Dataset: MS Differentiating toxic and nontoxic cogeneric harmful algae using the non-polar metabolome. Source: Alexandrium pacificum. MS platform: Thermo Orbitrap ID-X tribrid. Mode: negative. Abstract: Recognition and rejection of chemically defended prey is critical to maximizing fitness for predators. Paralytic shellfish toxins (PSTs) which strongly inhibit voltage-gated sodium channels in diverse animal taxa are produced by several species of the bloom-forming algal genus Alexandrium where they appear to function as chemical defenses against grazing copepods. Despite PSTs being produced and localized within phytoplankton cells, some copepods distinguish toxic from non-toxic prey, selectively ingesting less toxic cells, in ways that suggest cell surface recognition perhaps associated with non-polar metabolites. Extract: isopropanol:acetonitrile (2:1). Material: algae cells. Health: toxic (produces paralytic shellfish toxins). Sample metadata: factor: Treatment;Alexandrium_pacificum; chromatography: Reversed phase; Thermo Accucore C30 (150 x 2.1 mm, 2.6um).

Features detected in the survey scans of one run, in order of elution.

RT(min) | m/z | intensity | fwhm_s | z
4.34 | 195.811 | 2.9e5 | 4 | -
4.34 | 733.635 | 2.9e5 | 19 | 1
4.34 | 675.593 | 2.4e5 | 33 | 1
4.34 | 721.672 | 2.1e5 | 8 | 1
4.34 | 807.672 | 1.9e5 | 23 | -
4.35 | 853.563 | 3.6e5 | 4 | -
4.35 | 823.558 | 3.3e5 | 4 | 1
4.35 | 1419.997 | 2.5e5 | 2 | 1
4.35 | 521.470 | 2.2e5 | 6 | -
4.36 | 170.833 | 3.6e5 | 4 | -
4.36 | 168.836 | 2.6e5 | 3 | -
4.36 | 172.830 | 2.3e5 | 4 | -
4.36 | 872.626 | 1.5e5 | 3 | -
4.37 | 1241.933 | 2.0e5 | 4 | 1
4.37 | 483.454 | 1.9e5 | 4 | -
4.37 | 482.467 | 1.9e5 | 7 | -
4.37 | 871.482 | 9.9e5 | 4 | 1
4.37 | 158.975 | 9.4e5 | 6 | -
4.37 | 611.453 | 5.4e5 | 6 | 1
4.37 | 749.473 | 3.0e5 | 4 | 1
4.37 | 1498.007 | 2.2e5 | 4 | 1
4.37 | 732.563 | 1.8e5 | 5 | -
4.37 | 651.531 | 1.6e5 | 6 | -
4.37 | 775.499 | 1.5e5 | 3 | -
4.38 | 705.531 | 2.8e5 | 6 | 1
4.38 | 691.661 | 2.3e5 | 25 | -
4.38 | 255.233 | 2.0e5 | 7 | -
4.38 | 869.500 | 1.8e5 | 4 | 1
4.38 | 703.515 | 1.6e5 | 6 | -
4.38 | 1262.025 | 1.4e5 | 2 | -
4.39 | 821.534 | 1.7e5 | 5 | -
4.39 | 774.495 | 1.6e5 | 4 | -
4.39 | 664.516 | 1.5e5 | 10 | -
4.39 | 1409.031 | 1.4e5 | 3 | -
4.40 | 590.506 | 8.2e5 | 2 | -
4.40 | 1197.871 | 1.5e5 | 3 | 1
4.41 | 721.502 | 5.2e5 | 6 | 1
4.42 | 713.492 | 3.7e5 | 8 | 1
4.42 | 659.505 | 1.8e5 | 8 | -
4.42 | 728.547 | 1.7e5 | 5 | -
4.42 | 1075.875 | 1.6e5 | 3 | -
4.42 | 729.550 | 1.5e5 | 4 | -
4.42 | 1074.872 | 1.4e5 | 3 | -
4.43 | 658.472 | 8.9e5 | 5 | 1
4.43 | 660.501 | 7.0e5 | 8 | 1
4.43 | 650.468 | 6.9e5 | 4 | 1
4.43 | 535.474 | 6.6e5 | 4 | -
4.43 | 772.522 | 4.3e5 | 4 | 1
4.43 | 1099.664 | 3.6e5 | 5 | 1
4.43 | 1354.999 | 2.3e5 | 3 | 1
4.43 | 1287.036 | 2.3e5 | 6 | -
4.43 | 642.490 | 2.1e5 | 8 | -
4.43 | 1139.033 | 2.0e5 | 5 | 1
4.43 | 1347.958 | 1.7e5 | 4 | -
4.43 | 629.981 | 1.4e5 | 7 | -
4.44 | 1185.994 | 5.3e5 | 6 | 1
4.44 | 479.448 | 4.4e5 | 14 | 1
4.44 | 1118.934 | 4.0e5 | 6 | 1
4.44 | 701.480 | 3.2e5 | 3 | -
4.44 | 915.546 | 2.7e5 | 6 | -
4.44 | 367.264 | 1.9e5 | 2 | -
4.44 | 1068.955 | 1.6e5 | 5 | -
4.44 | 850.567 | 1.5e5 | 8 | -
4.45 | 552.465 | 2.7e5 | 4 | 1
4.45 | 987.523 | 1.9e5 | 3 | -
4.45 | 714.508 | 1.7e5 | 6 | -
4.45 | 614.498 | 1.5e5 | 9 | -
4.45 | 690.551 | 1.5e5 | 4 | -
4.45 | 341.004 | 1.5e5 | 4 | -
4.46 | 173.435 | 2.5e5 | 10 | -
4.46 | 636.277 | 2.4e5 | 4 | -
4.47 | 689.511 | 3.0e5 | 7 | -
4.47 | 746.488 | 2.9e5 | 6 | 1
4.47 | 688.425 | 2.6e5 | 3 | -
4.47 | 1286.033 | 2.6e5 | 5 | -
4.47 | 1267.056 | 2.0e5 | 4 | 1
4.47 | 706.435 | 1.4e5 | 3 | -
4.48 | 798.537 | 1.0e6 | 4 | 1
4.48 | 1337.026 | 8.4e5 | 3 | 1
4.48 | 985.519 | 7.5e5 | 6 | 1
4.48 | 849.564 | 7.5e5 | 6 | -
4.48 | 1213.985 | 4.2e5 | 3 | 1
4.48 | 841.522 | 3.6e5 | 4 | 1
4.48 | 731.522 | 2.8e5 | 3 | -
4.48 | 837.529 | 2.3e5 | 3 | 1
4.48 | 689.547 | 2.3e5 | 6 | -
4.48 | 769.547 | 1.9e5 | 5 | -
4.48 | 873.459 | 1.9e5 | 2 | -
4.48 | 1293.072 | 1.9e5 | 2 | -
4.48 | 777.698 | 1.8e5 | 13 | -
4.48 | 891.730 | 1.5e5 | 9 | -
4.48 | 819.672 | 1.5e5 | 20 | 1
4.49 | 594.554 | 8.4e5 | 9 | 1
4.49 | 677.547 | 5.9e5 | 7 | 1
4.49 | 173.435 | 3.5e5 | 7 | -
4.49 | 1125.680 | 3.4e5 | 5 | 1
4.49 | 652.596 | 3.3e5 | 4 | -
4.49 | 777.661 | 3.3e5 | 11 | -
4.49 | 650.617 | 3.1e5 | 6 | -
4.49 | 630.487 | 2.8e5 | 3 | -
